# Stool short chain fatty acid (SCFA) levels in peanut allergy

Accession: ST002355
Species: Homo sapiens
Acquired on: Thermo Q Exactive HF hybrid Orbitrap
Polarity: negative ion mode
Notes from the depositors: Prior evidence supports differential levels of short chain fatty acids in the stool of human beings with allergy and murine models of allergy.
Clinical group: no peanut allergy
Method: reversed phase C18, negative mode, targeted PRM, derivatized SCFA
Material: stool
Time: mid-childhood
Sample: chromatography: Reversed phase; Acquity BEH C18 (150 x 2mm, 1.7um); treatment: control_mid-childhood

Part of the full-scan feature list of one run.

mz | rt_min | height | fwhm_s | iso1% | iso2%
264.119 | 9.93 | 1.4e4 | 3 | - | -
227.967 | 9.93 | 5.5e3 | 7 | - | -
366.888 | 9.93 | 5.8e3 | 7 | - | -
180.812 | 9.94 | 5.3e3 | 2 | - | -
188.951 | 9.95 | 1.7e4 | 2 | - | -
322.920 | 9.95 | 6.7e3 | 3 | - | -
345.865 | 9.95 | 5.1e3 | 25 | - | -
215.010 | 9.95 | 2.1e4 | 3 | - | -
226.901 | 9.95 | 5.4e3 | 15 | - | -
354.897 | 9.95 | 5.2e3 | 10 | - | -
261.100 | 9.95 | 6.0e3 | 3 | - | -
182.921 | 9.96 | 2.3e4 | 5 | - | -
394.977 | 9.96 | 1.3e4 | 24 | - | -
336.176 | 9.96 | 7.8e3 | 5 | - | -
400.910 | 9.96 | 6.4e3 | 14 | - | -
411.856 | 9.96 | 5.7e3 | 50 | - | -
220.913 | 9.96 | 5.3e3 | 4 | - | -
174.915 | 9.97 | 1.8e4 | 5 | - | -
241.145 | 9.97 | 5.4e3 | 6 | - | -
331.080 | 9.97 | 1.2e4 | 3 | - | -
256.940 | 9.98 | 8.5e3 | 11 | - | -
363.889 | 9.98 | 5.8e3 | 15 | - | -
207.984 | 9.98 | 5.4e3 | 29 | - | -
174.997 | 9.99 | 2.1e4 | 10 | - | -
251.127 | 9.99 | 1.6e4 | 3 | - | -
235.991 | 9.99 | 1.5e4 | 10 | - | -
181.016 | 9.99 | 1.0e4 | 7 | - | -
339.912 | 9.99 | 7.2e3 | 5 | - | -
226.928 | 9.99 | 5.6e3 | 2 | - | -
243.011 | 9.99 | 5.5e3 | 8 | - | -
167.836 | 9.99 | 5.3e3 | 8 | - | -
174.913 | 9.99 | 1.4e4 | 1 | - | -
307.088 | 9.99 | 1.0e4 | 3 | - | -
237.908 | 9.99 | 5.4e3 | 5 | - | -
370.083 | 10.00 | 1.5e4 | 3 | - | -
353.093 | 10.00 | 9.8e3 | 3 | - | -
222.886 | 10.00 | 5.7e3 | 53 | - | -
356.941 | 10.00 | 5.2e3 | 7 | - | -
352.873 | 10.00 | 6.6e3 | 65 | - | -
278.971 | 10.00 | 5.2e3 | 49 | - | -
180.930 | 10.01 | 7.9e3 | 4 | - | -
196.947 | 10.01 | 7.9e3 | 14 | - | -
182.921 | 10.01 | 1.9e4 | 8 | 21 | -
344.230 | 10.01 | 1.2e4 | 3 | - | -
348.860 | 10.02 | 6.2e3 | 28 | - | -
314.875 | 10.03 | 5.6e3 | 18 | - | -
188.951 | 10.03 | 3.1e4 | 7 | - | -
420.860 | 10.03 | 5.2e3 | 11 | - | -
338.826 | 10.04 | 1.1e4 | 6 | - | -
340.824 | 10.04 | 2.3e4 | 6 | - | -
443.169 | 10.04 | 9.5e3 | 3 | - | -
342.822 | 10.05 | 1.3e4 | 5 | - | -
489.831 | 10.05 | 5.7e3 | 11 | - | -
443.832 | 10.05 | 5.7e3 | 26 | - | -
190.948 | 10.06 | 2.1e4 | 11 | - | -
174.914 | 10.06 | 2.0e4 | 3 | - | -
235.862 | 10.06 | 1.5e4 | 5 | - | -
450.094 | 10.06 | 1.1e4 | 3 | - | -
477.113 | 10.06 | 6.2e3 | 2 | - | -
192.945 | 10.06 | 5.2e3 | 9 | - | -
210.096 | 10.06 | 3.1e4 | 5 | - | -
339.912 | 10.06 | 7.2e3 | 7 | - | -
343.894 | 10.06 | 5.7e3 | 28 | - | -
295.906 | 10.06 | 5.3e3 | 12 | - | -
256.102 | 10.06 | 7.5e3 | 5 | - | -
258.936 | 10.07 | 6.7e3 | 10 | - | -
301.935 | 10.07 | 7.8e3 | 62 | - | -
318.953 | 10.07 | 5.7e3 | 20 | - | -
426.118 | 10.08 | 1.4e4 | 3 | - | -
198.922 | 10.08 | 6.5e3 | 33 | - | -
215.930 | 10.08 | 3.0e4 | 3 | - | -
217.928 | 10.08 | 2.5e4 | 3 | - | -
376.202 | 10.08 | 7.7e3 | 3 | - | -
246.073 | 10.08 | 6.5e3 | 3 | - | -
366.062 | 10.09 | 5.9e3 | 2 | - | -
341.096 | 10.09 | 1.2e4 | 3 | - | -
393.081 | 10.09 | 1.0e4 | 2 | - | -
366.931 | 10.09 | 6.4e3 | 10 | - | -
237.908 | 10.09 | 5.4e3 | 6 | - | -
165.043 | 10.10 | 1.2e4 | 3 | - | -
368.115 | 10.10 | 7.3e3 | 2 | - | -
227.042 | 10.10 | 6.7e3 | 3 | - | -
243.011 | 10.10 | 5.5e3 | 14 | - | -
300.920 | 10.11 | 6.9e3 | 17 | - | -
174.997 | 10.11 | 2.0e4 | 7 | - | -
235.990 | 10.11 | 1.5e4 | 9 | - | -
401.188 | 10.11 | 5.6e3 | 2 | - | -
435.107 | 10.11 | 5.2e3 | 2 | - | -
338.192 | 10.12 | 2.3e4 | 3 | 20 | -
363.953 | 10.12 | 1.4e4 | 2 | - | -
156.987 | 10.12 | 5.6e3 | 10 | - | -
361.955 | 10.13 | 1.6e4 | 4 | - | -
327.052 | 10.13 | 5.2e3 | 2 | - | -
297.129 | 10.13 | 2.4e4 | 5 | - | -
267.887 | 10.13 | 5.9e3 | 8 | - | -
160.915 | 10.13 | 5.1e3 | 2 | - | -
154.014 | 10.14 | 5.1e3 | 3 | - | -
183.913 | 10.15 | 5.5e3 | 48 | - | -
451.271 | 10.15 | 1.3e4 | 2 | 31 | -
325.149 | 10.15 | 6.0e3 | 5 | - | -
489.830 | 10.15 | 5.9e3 | 18 | - | -
423.844 | 10.15 | 5.7e3 | 6 | - | -
220.913 | 10.15 | 5.6e3 | 37 | - | -
182.921 | 10.15 | 2.0e4 | 10 | - | -
433.838 | 10.15 | 5.4e3 | 8 | - | -
169.086 | 10.16 | 1.3e4 | 9 | - | -
247.963 | 10.16 | 6.2e3 | 31 | - | -
174.914 | 10.16 | 2.0e4 | 6 | - | -
235.861 | 10.16 | 1.5e4 | 5 | - | -
261.914 | 10.17 | 5.5e3 | 19 | - | -
301.058 | 10.18 | 1.6e4 | 2 | - | -
317.109 | 10.18 | 8.9e3 | 3 | - | -
423.288 | 10.19 | 7.1e3 | 2 | - | -
482.878 | 10.19 | 6.0e3 | 47 | - | -
256.192 | 10.19 | 5.2e3 | 2 | - | -
205.087 | 10.20 | 1.3e4 | 8 | - | -
165.055 | 10.20 | 1.3e4 | 11 | - | -
235.863 | 10.21 | 1.4e4 | 3 | - | -
327.164 | 10.21 | 9.0e3 | 7 | - | -
197.923 | 10.21 | 6.4e3 | 77 | - | -
227.967 | 10.21 | 5.4e3 | 7 | - | -
318.953 | 10.21 | 5.3e3 | 9 | - | -
451.271 | 10.22 | 6.2e3 | 3 | - | -
269.053 | 10.22 | 8.7e3 | 3 | - | -
174.996 | 10.23 | 2.1e4 | 9 | - | -
235.990 | 10.23 | 1.6e4 | 6 | - | -
181.016 | 10.23 | 1.1e4 | 8 | - | -
187.134 | 10.23 | 5.5e3 | 8 | - | -
339.912 | 10.24 | 9.9e3 | 14 | - | -
210.929 | 10.24 | 5.4e3 | 10 | - | -
354.896 | 10.24 | 5.1e3 | 4 | - | -
374.169 | 10.25 | 8.6e3 | 3 | - | -
427.102 | 10.25 | 5.3e3 | 2 | - | -
401.188 | 10.25 | 1.5e4 | 3 | - | -
335.173 | 10.25 | 1.2e4 | 3 | - | -
166.050 | 10.26 | 3.3e4 | 20 | - | -
161.035 | 10.26 | 1.5e4 | 3 | - | -
487.123 | 10.26 | 6.1e3 | 2 | - | -
423.288 | 10.26 | 5.8e3 | 3 | - | -
348.860 | 10.27 | 5.8e3 | 39 | - | -
301.031 | 10.27 | 5.3e3 | 11 | - | -
400.910 | 10.27 | 5.2e3 | 16 | - | -
217.963 | 10.28 | 1.2e4 | 3 | - | -
425.086 | 10.28 | 8.7e3 | 3 | - | -
447.910 | 10.28 | 6.3e3 | 26 | - | -
264.119 | 10.28 | 1.3e4 | 3 | - | -
381.089 | 10.29 | 1.2e4 | 3 | - | -
327.114 | 10.29 | 7.4e3 | 3 | - | -
242.876 | 10.29 | 5.5e3 | 25 | - | -
318.093 | 10.29 | 2.6e4 | 3 | 19 | -
180.929 | 10.29 | 9.8e3 | 5 | - | -
310.124 | 10.29 | 9.4e3 | 3 | - | -
313.165 | 10.29 | 6.3e3 | 3 | - | -
378.070 | 10.29 | 5.9e3 | 3 | - | -
325.149 | 10.29 | 5.8e3 | 5 | - | -
242.176 | 10.29 | 5.6e3 | 14 | - | -
318.875 | 10.29 | 5.3e3 | 39 | - | -
370.164 | 10.30 | 7.6e3 | 2 | - | -
174.914 | 10.30 | 2.0e4 | 5 | - | -
315.074 | 10.30 | 1.6e4 | 3 | - | -
235.861 | 10.30 | 1.5e4 | 5 | - | -
318.953 | 10.30 | 6.3e3 | 33 | - | -
323.116 | 10.31 | 2.5e4 | 3 | 20 | -
369.121 | 10.31 | 8.8e3 | 3 | - | -
212.020 | 10.31 | 5.3e3 | 36 | - | -
386.112 | 10.31 | 1.1e4 | 3 | - | -
339.912 | 10.31 | 8.4e3 | 3 | - | -
241.145 | 10.34 | 6.2e3 | 7 | - | -
342.826 | 10.34 | 5.2e3 | 9 | - | -
411.188 | 10.35 | 6.6e3 | 4 | - | -
366.888 | 10.35 | 6.3e3 | 28 | - | -
272.955 | 10.35 | 5.3e3 | 36 | - | -
211.097 | 10.35 | 5.1e3 | 22 | - | -
215.051 | 10.36 | 2.7e4 | 6 | 19 | -
327.218 | 10.36 | 1.4e4 | 3 | - | -
329.234 | 10.36 | 9.0e3 | 4 | - | -
174.997 | 10.36 | 1.8e4 | 2 | - | -
173.118 | 10.36 | 1.6e4 | 6 | - | -
235.991 | 10.36 | 1.3e4 | 2 | - | -
181.016 | 10.36 | 9.1e3 | 2 | - | -
443.832 | 10.36 | 5.5e3 | 4 | - | -
261.920 | 10.37 | 6.0e3 | 7 | - | -
182.921 | 10.37 | 1.7e4 | 8 | 20 | -
156.895 | 10.37 | 5.6e3 | 37 | - | -
217.145 | 10.38 | 9.3e3 | 7 | - | -
174.915 | 10.38 | 1.9e4 | 2 | - | -
261.189 | 10.38 | 7.4e3 | 3 | - | -
379.081 | 10.39 | 1.6e4 | 2 | - | -
228.964 | 10.39 | 6.3e3 | 56 | - | -
199.134 | 10.39 | 7.9e3 | 13 | - | -
442.076 | 10.40 | 5.7e3 | 2 | - | -
168.920 | 10.40 | 5.3e3 | 25 | - | -
174.997 | 10.41 | 1.8e4 | 4 | - | -
235.991 | 10.41 | 1.4e4 | 4 | - | -
181.016 | 10.41 | 9.0e3 | 4 | - | -
222.088 | 10.42 | 5.3e3 | 19 | - | -
182.921 | 10.43 | 1.5e4 | 2 | - | -
232.998 | 10.43 | 5.3e3 | 31 | - | -
215.010 | 10.44 | 3.0e4 | 1 | - | -
327.218 | 10.44 | 1.4e4 | 3 | - | -
172.867 | 10.44 | 6.5e3 | 76 | - | -
339.912 | 10.44 | 1.1e4 | 8 | - | -
325.149 | 10.44 | 7.8e3 | 7 | - | -
210.929 | 10.44 | 5.1e3 | 6 | - | -
226.997 | 10.45 | 3.3e4 | 3 | - | -
235.862 | 10.45 | 1.4e4 | 6 | - | -
174.914 | 10.46 | 1.9e4 | 5 | - | -
397.117 | 10.46 | 1.1e4 | 4 | - | -
221.082 | 10.46 | 1.1e4 | 4 | - | -
447.128 | 10.47 | 1.2e4 | 3 | - | -
362.942 | 10.47 | 6.3e3 | 39 | - | -
423.844 | 10.47 | 5.3e3 | 6 | - | -
182.921 | 10.48 | 1.7e4 | 3 | - | -
313.149 | 10.48 | 1.2e4 | 3 | - | -
181.017 | 10.48 | 7.7e3 | 2 | - | -
329.090 | 10.48 | 5.4e3 | 1 | - | -
326.127 | 10.49 | 5.1e3 | 1 | - | -
226.997 | 10.50 | 3.3e4 | 6 | - | -
232.037 | 10.51 | 5.9e3 | 3 | - | -
174.997 | 10.51 | 1.8e4 | 5 | - | -
235.991 | 10.51 | 1.3e4 | 4 | - | -
181.016 | 10.51 | 8.8e3 | 2 | - | -
243.011 | 10.51 | 5.3e3 | 11 | - | -
283.101 | 10.52 | 1.7e4 | 4 | - | -
261.189 | 10.52 | 5.6e3 | 3 | - | -
215.010 | 10.53 | 2.5e4 | 1 | - | -
174.915 | 10.53 | 1.9e4 | 4 | - | -
367.080 | 10.54 | 1.1e4 | 3 | - | -
182.921 | 10.55 | 1.4e4 | 6 | - | -
181.016 | 10.56 | 9.5e3 | 5 | - | -
347.058 | 10.56 | 9.2e3 | 3 | - | -
174.997 | 10.56 | 1.8e4 | 5 | - | -
235.990 | 10.56 | 1.4e4 | 5 | - | -
174.926 | 10.56 | 5.6e3 | 14 | - | -
493.162 | 10.57 | 6.3e3 | 2 | - | -
242.876 | 10.57 | 5.8e3 | 20 | - | -
170.833 | 10.57 | 5.6e3 | 12 | - | -
323.939 | 10.57 | 5.2e3 | 14 | - | -
457.185 | 10.57 | 1.6e4 | 3 | 20 | -
346.178 | 10.58 | 9.8e3 | 2 | - | -
285.208 | 10.58 | 5.1e3 | 2 | - | -
339.911 | 10.59 | 6.9e3 | 10 | - | -
482.878 | 10.59 | 5.3e3 | 21 | - | -
290.198 | 10.60 | 1.9e4 | 9 | - | -
369.158 | 10.60 | 1.1e4 | 2 | - | -
227.967 | 10.60 | 5.3e3 | 28 | - | -
305.119 | 10.60 | 1.9e4 | 2 | 25 | -
270.089 | 10.60 | 1.4e4 | 3 | - | -
496.322 | 10.60 | 1.1e4 | 13 | - | -
435.172 | 10.60 | 8.6e3 | 3 | - | -
290.874 | 10.60 | 5.5e3 | 37 | - | -
410.813 | 10.60 | 5.5e3 | 18 | - | -
408.153 | 10.61 | 5.3e3 | 3 | - | -
366.888 | 10.61 | 5.8e3 | 10 | - | -
391.898 | 10.63 | 5.9e3 | 17 | - | -
297.048 | 10.63 | 7.1e3 | 3 | - | -
278.188 | 10.63 | 5.8e3 | 15 | - | -
475.198 | 10.63 | 5.7e3 | 2 | - | -
334.912 | 10.63 | 5.1e3 | 15 | - | -
215.010 | 10.64 | 2.2e4 | 1 | - | -
182.921 | 10.64 | 1.6e4 | 7 | - | -
235.862 | 10.64 | 1.5e4 | 10 | - | -
329.234 | 10.64 | 8.8e3 | 4 | - | -
416.848 | 10.64 | 6.0e3 | 64 | - | -
171.019 | 10.64 | 5.3e3 | 5 | - | -
329.839 | 10.65 | 6.2e3 | 32 | - | -
361.009 | 10.65 | 5.4e3 | 3 | - | -
347.100 | 10.65 | 3.2e4 | 3 | 14 | -
298.097 | 10.65 | 3.2e4 | 3 | 21 | 32
320.081 | 10.65 | 1.4e4 | 3 | - | -
359.011 | 10.65 | 7.2e3 | 3 | - | -
285.208 | 10.65 | 5.4e3 | 7 | - | -
423.844 | 10.65 | 5.2e3 | 6 | - | -
300.920 | 10.65 | 5.1e3 | 7 | - | -
322.078 | 10.66 | 5.1e3 | 2 | - | -
174.914 | 10.66 | 2.1e4 | 10 | - | -
308.126 | 10.66 | 9.8e3 | 3 | - | -
226.997 | 10.67 | 3.2e4 | 1 | - | -
226.901 | 10.67 | 5.1e3 | 17 | - | -
277.185 | 10.67 | 3.2e4 | 23 | - | -
284.932 | 10.67 | 5.5e3 | 11 | - | -
249.905 | 10.68 | 5.4e3 | 16 | - | -
456.862 | 10.68 | 7.2e3 | 19 | - | -
324.185 | 10.68 | 6.2e3 | 3 | - | -
216.937 | 10.68 | 5.2e3 | 12 | - | -
181.017 | 10.69 | 8.0e3 | 4 | - | -
210.929 | 10.69 | 5.2e3 | 6 | - | -
228.964 | 10.70 | 5.9e3 | 12 | - | -
239.015 | 10.70 | 5.6e3 | 13 | - | -
180.929 | 10.70 | 9.8e3 | 10 | - | -
339.912 | 10.70 | 7.9e3 | 8 | - | -
171.947 | 10.70 | 5.5e3 | 13 | - | -
285.993 | 10.70 | 5.4e3 | 5 | - | -
365.141 | 10.71 | 5.1e3 | 14 | - | -
152.022 | 10.71 | 9.6e3 | 3 | - | -
401.883 | 10.72 | 5.2e3 | 2 | - | -
345.865 | 10.72 | 5.2e3 | 9 | - | -
397.091 | 10.72 | 2.7e4 | 2 | 18 | -
255.151 | 10.72 | 2.2e4 | 4 | - | -
218.057 | 10.72 | 5.7e3 | 2 | - | -
226.997 | 10.73 | 3.2e4 | 3 | - | -
211.097 | 10.74 | 5.4e3 | 19 | - | -
181.016 | 10.74 | 9.1e3 | 5 | - | -
283.192 | 10.74 | 5.8e3 | 5 | - | -
313.116 | 10.75 | 3.2e4 | 3 | 12 | -
286.097 | 10.75 | 2.0e4 | 3 | - | -
174.997 | 10.75 | 1.8e4 | 9 | - | -
235.991 | 10.75 | 1.4e4 | 5 | - | -
296.126 | 10.75 | 6.0e3 | 3 | - | -
411.161 | 10.75 | 5.2e3 | 2 | - | -
288.094 | 10.76 | 6.6e3 | 3 | - | -
325.148 | 10.76 | 5.9e3 | 14 | - | -
347.011 | 10.76 | 5.7e3 | 2 | - | -
182.921 | 10.76 | 1.4e4 | 10 | - | -
315.182 | 10.76 | 1.0e4 | 3 | - | -
156.895 | 10.76 | 5.2e3 | 7 | - | -
411.856 | 10.76 | 5.2e3 | 5 | - | -
436.102 | 10.77 | 1.7e4 | 3 | - | -
200.933 | 10.77 | 5.3e3 | 21 | - | -
174.914 | 10.78 | 1.8e4 | 3 | - | -
235.861 | 10.78 | 1.3e4 | 3 | - | -
445.112 | 10.78 | 1.8e4 | 3 | - | -
343.894 | 10.78 | 5.1e3 | 20 | - | -
447.910 | 10.79 | 5.1e3 | 13 | - | -
447.145 | 10.80 | 5.2e3 | 8 | - | -
174.915 | 10.80 | 1.6e4 | 2 | - | -
235.863 | 10.80 | 1.2e4 | 3 | - | -
372.140 | 10.80 | 8.8e3 | 2 | - | -
357.096 | 10.81 | 1.4e4 | 2 | - | -
389.130 | 10.81 | 7.9e3 | 2 | - | -
420.092 | 10.81 | 6.7e3 | 2 | - | -
339.912 | 10.81 | 9.5e3 | 7 | - | -
386.111 | 10.82 | 6.9e3 | 2 | - | -
273.084 | 10.82 | 5.6e3 | 2 | - | -
235.991 | 10.82 | 1.4e4 | 5 | - | -
483.334 | 10.82 | 1.2e4 | 3 | 38 | -
369.121 | 10.82 | 6.7e3 | 2 | - | -
417.117 | 10.83 | 6.4e3 | 2 | - | -
181.016 | 10.83 | 9.0e3 | 5 | - | -
343.080 | 10.84 | 1.4e4 | 3 | - | -
226.997 | 10.84 | 2.8e4 | 4 | - | -
174.997 | 10.84 | 1.8e4 | 5 | - | -
350.061 | 10.85 | 2.1e4 | 3 | - | -
237.065 | 10.85 | 2.0e4 | 3 | - | -
347.100 | 10.85 | 8.3e3 | 3 | - | -
188.035 | 10.85 | 1.0e4 | 6 | - | -
256.890 | 10.85 | 5.5e3 | 4 | - | -
273.064 | 10.86 | 1.0e4 | 4 | - | -
254.892 | 10.86 | 8.0e3 | 5 | - | -
317.992 | 10.86 | 7.2e3 | 3 | - | -
187.134 | 10.86 | 1.6e4 | 5 | - | -
315.994 | 10.86 | 9.3e3 | 3 | - | -
339.912 | 10.86 | 6.7e3 | 2 | - | -
182.921 | 10.86 | 9.1e3 | 1 | - | -
351.125 | 10.87 | 1.2e4 | 3 | - | -
305.119 | 10.87 | 1.0e4 | 3 | - | -
389.892 | 10.88 | 5.2e3 | 7 | - | -
174.914 | 10.88 | 1.8e4 | 5 | - | -
235.862 | 10.88 | 1.3e4 | 5 | - | -
339.912 | 10.88 | 6.9e3 | 4 | - | -
341.130 | 10.88 | 3.3e4 | 3 | 10 | -
314.111 | 10.88 | 1.5e4 | 3 | - | -
236.104 | 10.88 | 6.0e3 | 3 | - | -
316.108 | 10.88 | 5.8e3 | 3 | - | -
181.016 | 10.89 | 7.5e3 | 2 | - | -
358.245 | 10.89 | 8.9e3 | 2 | - | -
275.116 | 10.90 | 8.6e3 | 3 | - | -
481.043 | 10.90 | 6.5e3 | 2 | - | -
274.048 | 10.90 | 5.7e3 | 2 | - | -
156.987 | 10.90 | 5.4e3 | 3 | - | -
338.111 | 10.90 | 6.5e3 | 2 | - | -
321.121 | 10.91 | 8.5e3 | 3 | - | -
265.143 | 10.93 | 1.9e4 | 3 | - | -
333.137 | 10.93 | 7.9e3 | 3 | - | -
445.112 | 10.93 | 7.4e3 | 2 | - | -
264.910 | 10.95 | 5.1e3 | 6 | - | -
